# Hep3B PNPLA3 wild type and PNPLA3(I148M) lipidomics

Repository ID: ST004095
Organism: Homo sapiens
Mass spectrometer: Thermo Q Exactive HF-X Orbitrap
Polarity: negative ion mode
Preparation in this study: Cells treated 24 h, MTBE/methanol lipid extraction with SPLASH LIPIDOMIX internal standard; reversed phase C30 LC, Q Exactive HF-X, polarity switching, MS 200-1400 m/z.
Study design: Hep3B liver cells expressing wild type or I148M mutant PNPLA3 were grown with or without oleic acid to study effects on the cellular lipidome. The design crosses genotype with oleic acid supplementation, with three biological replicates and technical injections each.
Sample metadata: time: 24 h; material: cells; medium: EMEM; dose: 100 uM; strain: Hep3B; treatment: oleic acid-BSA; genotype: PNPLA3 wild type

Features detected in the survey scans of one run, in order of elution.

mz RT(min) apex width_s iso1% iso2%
1314.7516 14.97 1.6e5 7 74 33
222.8778 14.97 1.2e5 20 - -
649.5138 14.97 1.0e5 25 - -
866.5892 14.97 7.7e4 15 60 -
1170.7523 14.97 7.0e4 7 44 -
1382.7402 14.97 5.8e4 6 82 -
1262.7363 14.97 5.0e4 5 107 -
860.5897 14.97 4.4e4 19 53 -
875.6858 14.98 1.2e5 14 - -
1038.6780 14.98 7.7e4 7 63 -
216.8792 14.98 7.1e4 21 - -
218.8775 14.98 4.8e4 14 - -
774.5861 15.01 1.2e5 7 43 -
782.5709 15.01 8.7e4 8 50 -
821.6122 15.01 6.9e4 11 - -
212.9644 15.01 3.8e4 10 - -
314.1122 15.01 3.7e4 31 - -
840.6577 15.03 1.9e5 7 42 12
906.5459 15.04 1.3e5 7 52 -
872.6832 15.04 1.3e5 6 73 -
805.6431 15.04 9.3e4 22 57 -
706.5994 15.04 9.2e4 5 41 -
859.5882 15.04 6.5e4 13 - -
866.6300 15.04 6.0e4 22 - -
1006.7045 15.04 5.4e4 12 70 -
974.5336 15.04 4.8e4 11 70 -
242.9944 15.04 4.6e4 24 - -
715.6125 15.06 5.2e4 34 65 -
900.5304 15.06 4.9e4 10 - -
1482.9029 15.06 3.7e4 5 90 51
1381.8560 15.09 3.3e5 7 80 39
911.6481 15.09 2.2e5 19 59 -
783.6368 15.09 1.1e5 15 - -
870.5642 15.09 9.9e4 9 46 -
1449.8442 15.09 7.1e4 5 73 33
1161.7354 15.10 6.4e4 15 - -
751.5157 15.10 5.0e4 7 51 -
248.9726 15.12 2.4e5 125 - -
794.6127 15.12 1.6e5 5 39 -
726.6249 15.14 1.9e5 5 63 -
1194.7737 15.14 1.8e5 7 81 41
650.5730 15.14 8.1e4 6 53 -
979.6345 15.14 7.3e4 20 66 -
1279.8249 15.15 3.2e5 7 76 33
613.5049 15.15 9.9e4 5 - -
313.2383 15.15 7.2e4 14 - -
629.4916 15.15 7.1e4 5 52 -
680.6194 15.15 5.8e4 7 - -
692.5838 15.15 5.5e4 6 - -
852.5743 15.15 5.1e4 36 60 -
1193.7875 15.15 4.5e4 9 - -
681.6173 15.15 4.4e4 14 - -
212.8814 15.15 4.2e4 12 - -
1262.7608 15.15 3.8e4 5 - -
499.4352 15.17 1.4e5 14 - -
248.8879 15.17 9.3e4 5 - -
528.4696 15.17 9.2e4 14 - -
271.2279 15.17 8.0e4 11 - -
511.4731 15.17 7.8e4 14 40 -
1288.7352 15.17 7.2e4 8 85 -
513.4509 15.17 6.2e4 12 - -
214.4359 15.17 6.1e4 17 - -
539.5046 15.17 5.9e4 16 42 -
474.2859 15.17 4.7e4 16 - -
584.5326 15.17 3.8e4 13 - -
873.5677 15.17 3.6e4 18 - -
1220.7488 15.18 3.1e5 7 79 34
683.5278 15.18 2.9e5 7 39 11
784.5864 15.18 2.8e5 14 57 20
236.1051 15.18 1.4e5 12 - -
288.9364 15.18 1.0e5 14 - -
1234.0398 15.18 7.8e4 4 71 -
299.2589 15.18 7.3e4 11 - -
1204.7935 15.18 7.3e4 7 75 -
239.0922 15.18 7.2e4 15 - -
204.9700 15.18 6.8e4 11 - -
739.5546 15.18 5.5e4 4 - -
715.5527 15.18 5.4e4 5 58 -
527.3375 15.18 5.1e4 11 - -
385.9386 15.18 4.8e4 11 - -
576.8632 15.18 4.7e4 11 - -
471.4039 15.18 4.1e4 13 - -
243.1962 15.18 3.9e4 12 - -
479.4464 15.18 3.9e4 10 - -
701.5839 15.19 2.6e5 9 42 -
311.1685 15.19 2.4e5 344 - -
1260.0573 15.19 1.7e5 5 97 -
397.3683 15.19 1.4e5 11 24 -
1106.7559 15.19 1.4e5 7 77 -
368.9613 15.19 1.2e5 10 - -
395.3892 15.19 1.2e5 7 28 -
565.5561 15.19 9.4e4 10 44 -
440.8885 15.19 8.8e4 9 - -
369.3372 15.19 6.6e4 9 - -
315.2537 15.19 6.6e4 9 - -
1142.7339 15.19 5.9e4 5 - -
593.5877 15.19 5.8e4 13 - -
409.3109 15.19 5.6e4 14 - -
784.6430 15.19 5.2e4 18 - -
402.9844 15.19 5.1e4 9 - -
283.1914 15.19 4.8e4 15 - -
1385.8517 15.19 4.8e4 7 - -
327.2539 15.19 4.7e4 10 - -
430.9292 15.19 4.6e4 9 - -
549.5250 15.19 4.6e4 12 - -
242.1759 15.19 4.5e4 17 - -
482.8765 15.19 4.5e4 7 - -
741.5674 15.19 4.2e4 5 - -
751.5737 15.19 4.1e4 5 - -
398.9119 15.19 4.1e4 8 - -
220.1464 15.19 4.0e4 10 - -
298.9571 15.19 4.0e4 11 - -
326.9046 15.19 4.0e4 5 - -
1356.7220 15.19 3.8e4 5 - -
257.1757 15.19 3.7e4 14 - -
285.2433 15.19 3.7e4 11 - -
464.9543 15.19 3.7e4 6 - -
530.8671 15.19 3.7e4 11 - -
249.1493 15.19 3.6e4 12 - -
504.9362 15.19 3.5e4 10 - -
509.4936 15.21 3.1e5 11 40 -
523.5092 15.21 2.2e5 11 38 -
325.1841 15.21 1.8e5 73 - -
362.9410 15.21 1.7e5 9 - -
304.9137 15.21 1.7e5 9 - -
537.5250 15.21 1.5e5 13 53 -
682.5280 15.21 1.2e5 8 - -
473.2823 15.21 1.2e5 16 - -
765.5698 15.21 1.2e5 6 45 -
551.5409 15.21 1.0e5 10 49 -
1314.0623 15.21 1.0e5 7 99 41
203.0596 15.21 9.8e4 93 - -
300.9742 15.21 9.8e4 9 - -
611.5628 15.21 9.1e4 10 - -
372.9013 15.21 8.9e4 7 - -
336.9415 15.21 8.6e4 7 - -
297.2432 15.21 8.4e4 12 - -
754.5756 15.21 8.4e4 11 54 -
757.6469 15.21 6.6e4 11 - -
267.0098 15.21 6.5e4 8 - -
348.9539 15.21 6.4e4 10 - -
797.4108 15.21 6.4e4 5 - -
814.6422 15.21 6.2e4 9 - -
329.2331 15.21 5.6e4 14 - -
269.2121 15.21 5.6e4 12 - -
579.5719 15.21 5.2e4 10 - -
396.8910 15.21 5.0e4 8 - -
550.8639 15.21 4.9e4 10 - -
462.8796 15.21 4.6e4 9 - -
420.9058 15.21 4.5e4 6 - -
309.1711 15.21 4.5e4 13 - -
297.1622 15.21 4.5e4 14 - -
618.8515 15.21 4.3e4 9 - -
536.8837 15.21 4.2e4 13 - -
732.5546 15.21 4.1e4 9 - -
229.1442 15.21 4.1e4 18 - -
521.4936 15.21 3.8e4 14 - -
229.1804 15.21 3.7e4 9 - -
451.4520 15.21 3.7e4 5 - -
437.4362 15.21 3.6e4 6 - -
498.9175 15.21 3.5e4 12 - -
602.8745 15.21 3.5e4 8 - -
232.9862 15.23 3.3e5 12 - -
655.5079 15.23 3.2e5 6 45 31
439.4154 15.23 2.9e5 11 28 -
481.3321 15.23 2.8e5 12 36 -
709.6465 15.23 2.6e5 11 50 13
446.9055 15.23 2.4e5 9 - -
264.9342 15.23 2.4e5 10 - -
425.3999 15.23 2.2e5 10 24 -
581.5269 15.23 2.1e5 10 44 -
520.9098 15.23 2.0e5 12 - -
743.5950 15.23 2.0e5 9 33 -
294.9526 15.23 1.7e5 8 - -
708.5467 15.23 1.5e5 6 - -
277.1444 15.23 1.5e5 9 - -
212.9104 15.23 1.5e5 36 - -
514.8929 15.23 1.4e5 10 - -
411.3843 15.23 1.2e5 12 43 -
221.1543 15.23 1.1e5 12 - -
283.2642 15.23 9.2e4 9 - -
483.4416 15.23 9.0e4 9 - -
400.9089 15.23 8.9e4 7 - -
214.4318 15.23 8.3e4 7 - -
910.6540 15.23 8.0e4 36 - -
404.9293 15.23 7.9e4 9 - -
332.9217 15.23 7.6e4 9 - -
255.2327 15.23 7.1e4 10 - -
1007.8972 15.23 6.8e4 11 64 -
493.4627 15.23 6.7e4 9 - -
773.6412 15.23 6.6e4 10 - -
455.4104 15.23 6.5e4 11 - -
733.5238 15.23 6.4e4 6 - -
727.5990 15.23 6.2e4 8 54 -
468.8963 15.23 6.1e4 12 - -
706.5989 15.23 6.1e4 4 - -
761.6056 15.23 5.9e4 8 - -
485.4196 15.23 5.8e4 12 - -
311.2227 15.23 5.8e4 12 - -
541.4829 15.23 5.6e4 10 - -
383.3528 15.23 5.6e4 11 - -
758.6498 15.23 5.6e4 8 - -
1340.0660 15.23 5.4e4 5 104 -
588.8975 15.23 5.4e4 14 - -
243.1600 15.23 5.4e4 20 - -
334.9971 15.23 5.3e4 8 - -
466.8992 15.23 5.3e4 9 - -
285.2071 15.23 4.9e4 13 - -
328.9032 15.23 4.9e4 9 - -
462.3224 15.23 4.9e4 17 - -
281.2487 15.23 4.8e4 10 - -
650.8678 15.23 4.8e4 11 - -
795.4118 15.23 4.8e4 5 - -
306.9189 15.23 4.7e4 9 - -
257.2120 15.23 4.6e4 13 - -
465.4309 15.23 4.5e4 7 - -
303.9134 15.23 4.3e4 20 - -
215.1284 15.23 4.3e4 26 - -
914.6102 15.23 4.2e4 19 - -
414.8893 15.23 4.1e4 7 - -
974.6208 15.23 4.0e4 4 - -
367.9065 15.23 4.0e4 17 - -
313.2746 15.23 3.9e4 9 - -
457.3881 15.23 3.8e4 14 - -
217.1121 15.23 3.8e4 15 - -
271.1915 15.23 3.7e4 10 - -
827.5629 15.23 3.7e4 18 - -
497.4392 15.23 3.7e4 13 - -
286.0267 15.23 3.5e4 18 - -
452.9225 15.24 2.0e5 10 - -
206.9722 15.24 1.4e5 188 - -
702.5449 15.24 1.3e5 9 48 -
582.8807 15.24 7.9e4 11 - -
685.5891 15.24 6.8e4 10 - -
508.8758 15.24 6.1e4 9 - -
394.8921 15.24 5.8e4 7 - -
436.9488 15.24 5.3e4 9 - -
238.9316 15.24 5.1e4 10 - -
534.8866 15.24 4.8e4 8 - -
210.8836 15.24 4.6e4 15 - -
285.9085 15.24 4.3e4 14 - -
543.4989 15.24 4.3e4 9 - -
228.9632 15.24 4.1e4 12 - -
498.1531 15.24 3.9e4 37 - -
624.8685 15.24 3.8e4 14 - -
228.9054 15.26 2.5e5 37 - -
906.6347 15.26 1.8e5 6 56 -
679.5074 15.26 5.0e4 4 - -
472.9175 15.26 4.7e4 9 - -
488.8934 15.26 4.3e4 12 - -
374.9062 15.26 3.6e4 9 - -
527.4667 15.27 1.9e5 14 - -
555.4983 15.27 1.2e5 14 42 -
864.5745 15.27 8.8e4 7 59 -
583.5302 15.27 8.5e4 14 - -
1395.8721 15.27 6.5e4 5 58 -
556.8810 15.27 5.7e4 12 - -
500.4385 15.27 5.5e4 14 - -
1084.7125 15.27 4.7e4 5 - -
274.9767 15.27 4.4e4 35 - -
596.5622 15.28 1.7e5 7 42 -
826.5588 15.28 7.3e4 15 - -
970.7199 15.28 4.3e4 5 - -
836.6107 15.28 3.9e4 6 - -
894.6232 15.28 3.6e4 4 - -
1208.7884 15.30 8.4e4 6 66 -
777.5309 15.30 7.5e4 9 - -
1068.6870 15.31 2.0e5 6 60 27
715.6132 15.31 5.5e4 25 - -
890.5888 15.31 4.5e4 7 - -
796.5498 15.31 4.0e4 9 - -
664.5502 15.33 6.6e4 5 - -
1192.7942 15.33 4.7e4 5 54 -
824.6626 15.34 1.9e5 6 45 -
938.6552 15.34 1.3e5 7 57 -
768.5960 15.34 5.0e4 6 - -
1032.7204 15.36 1.9e5 7 64 26
300.0963 15.38 1.4e5 27 - -
1187.7507 15.38 5.7e4 12 63 -
869.6776 15.39 1.5e5 17 - -
839.6186 15.39 3.9e4 23 76 -
872.6364 15.41 8.6e4 22 - -
1044.8568 15.41 3.6e4 20 65 -
271.0159 15.42 2.3e5 25 - -
886.6384 15.42 5.1e4 18 - -
329.0324 15.45 2.1e5 56 9 -
820.6078 15.45 1.0e5 27 53 -
275.0763 15.45 4.4e4 23 - -
314.1122 15.45 4.3e4 25 - -
873.6390 15.45 4.2e4 16 - -
846.5635 15.47 8.7e4 6 61 -
764.6054 15.47 7.4e4 10 41 -
244.9004 15.47 4.1e4 41 - -
990.7099 15.48 2.9e5 7 65 19
656.5593 15.48 7.3e4 10 50 -
1246.7651 15.48 6.7e4 7 80 46
868.6039 15.48 4.7e4 9 - -
1058.6974 15.48 3.7e4 5 - -
808.5869 15.50 2.3e5 6 61 -
681.5790 15.50 1.9e5 7 44 -
654.5598 15.50 1.9e5 7 - -
618.5823 15.50 1.1e5 6 41 -
840.6579 15.50 9.6e4 6 51 -
234.9291 15.50 5.7e4 27 - -
944.7063 15.50 4.0e4 7 59 -
401.0825 15.50 3.6e4 23 - -
1263.8300 15.51 1.7e5 6 86 36
1437.8432 15.51 8.4e4 7 64 -
1463.3328 15.51 4.5e4 5 125 -
1097.8601 15.51 3.6e4 20 - -
678.6038 15.53 1.6e5 6 45 -
848.6235 15.53 9.8e4 17 60 14
359.0707 15.53 3.8e4 26 - -
690.5656 15.55 2.4e5 7 46 8
430.0689 15.55 4.2e4 56 - -
958.6267 15.55 3.8e4 6 63 -
622.5780 15.56 2.5e5 7 50 12
1182.7728 15.56 1.2e5 8 66 29
730.5760 15.56 7.4e4 8 44 -
214.4313 15.56 3.5e4 6 - -
655.5632 15.58 1.2e5 11 - -
202.9391 15.58 4.9e4 22 - -
1401.8816 15.58 4.2e4 6 96 -
822.6027 15.59 1.6e5 9 53 16
628.5440 15.59 1.2e5 6 52 42
742.6321 15.59 5.8e4 26 - -
592.5674 15.61 7.4e4 7 - -
1425.8822 15.61 4.4e4 6 - -
738.5854 15.61 3.7e4 8 - -
912.6504 15.62 8.4e4 17 - -
866.6287 15.62 7.4e4 17 - -
624.8687 15.64 3.9e4 9 - -
1052.6920 15.65 3.3e5 6 63 23
1192.7944 15.65 1.2e5 7 73 -
940.6044 15.65 4.9e4 5 - -
827.5985 15.65 4.5e4 5 - -
892.6438 15.67 2.4e5 18 52 19
1016.7249 15.67 1.8e5 6 75 28
1154.7768 15.67 5.6e4 4 77 -
769.6229 15.68 3.3e5 6 40 -
777.5477 15.68 5.5e4 22 - -
595.3249 15.68 3.5e4 5 - -
776.6409 15.70 1.1e5 6 - -
871.6623 15.70 8.3e4 6 - -
802.5604 15.70 7.7e4 53 - -
581.1366 15.70 4.9e4 7 - -
808.6665 15.71 2.7e5 7 46 -
764.6020 15.71 2.1e5 8 60 -
696.6144 15.71 1.5e5 8 57 -
652.5886 15.71 1.1e5 7 - -
990.6461 15.71 1.0e5 6 - -
810.6012 15.71 7.9e4 8 - -
720.5795 15.71 7.7e4 8 - -
302.8272 15.71 5.8e4 8 - -
299.2590 15.71 3.7e4 5 - -
761.6390 15.73 2.1e5 9 40 -
214.4348 15.73 1.6e5 8 - -
816.6119 15.73 1.3e5 26 - -
812.5843 15.73 9.1e4 19 - -
236.1049 15.73 8.5e4 16 - -
1124.6126 15.73 7.7e4 18 - -
910.6936 15.73 7.3e4 11 - -
1077.6094 15.73 7.2e4 15 - -
629.4428 15.73 5.7e4 22 - -
1107.6294 15.73 5.3e4 10 - -
842.6304 15.73 4.2e4 14 - -
260.9159 15.73 3.7e4 11 - -
581.5267 15.74 1.7e5 30 - -
1062.6402 15.74 1.7e5 18 46 -
649.5134 15.74 1.3e5 68 - -
592.5678 15.74 1.0e5 4 - -
850.4007 15.74 9.7e4 6 - -
796.5874 15.74 9.4e4 14 - -
214.4246 15.74 6.9e4 15 - -
893.6946 15.74 5.5e4 5 - -
841.6229 15.74 4.2e4 18 - -
293.1757 15.76 3.1e5 34 - -
693.6514 15.76 2.8e5 10 52 20
677.5447 15.76 2.1e5 65 49 -
941.6376 15.76 1.6e5 15 75 32
874.6672 15.76 1.4e5 13 57 -
528.4694 15.76 9.8e4 11 - -
943.7112 15.76 9.8e4 15 57 -
858.1588 15.76 8.4e4 9 - -
1806.3234 15.76 8.0e4 10 98 -
1075.8845 15.76 8.0e4 12 63 -
977.6769 15.76 6.8e4 16 - -
211.0971 15.76 5.4e4 38 - -
1259.5801 15.76 4.9e4 18 - -
727.5980 15.76 4.7e4 18 - -
362.8754 15.76 4.2e4 4 - -
319.1160 15.76 4.2e4 19 - -
777.6348 15.77 3.1e5 28 57 -
769.5715 15.77 2.5e5 15 - -
709.6460 15.77 2.4e5 22 61 -
858.5803 15.77 1.4e5 8 - -
473.2822 15.77 1.4e5 22 - -
909.6895 15.77 1.4e5 13 - -
811.5816 15.77 1.3e5 24 - -
743.5953 15.77 1.3e5 21 61 -
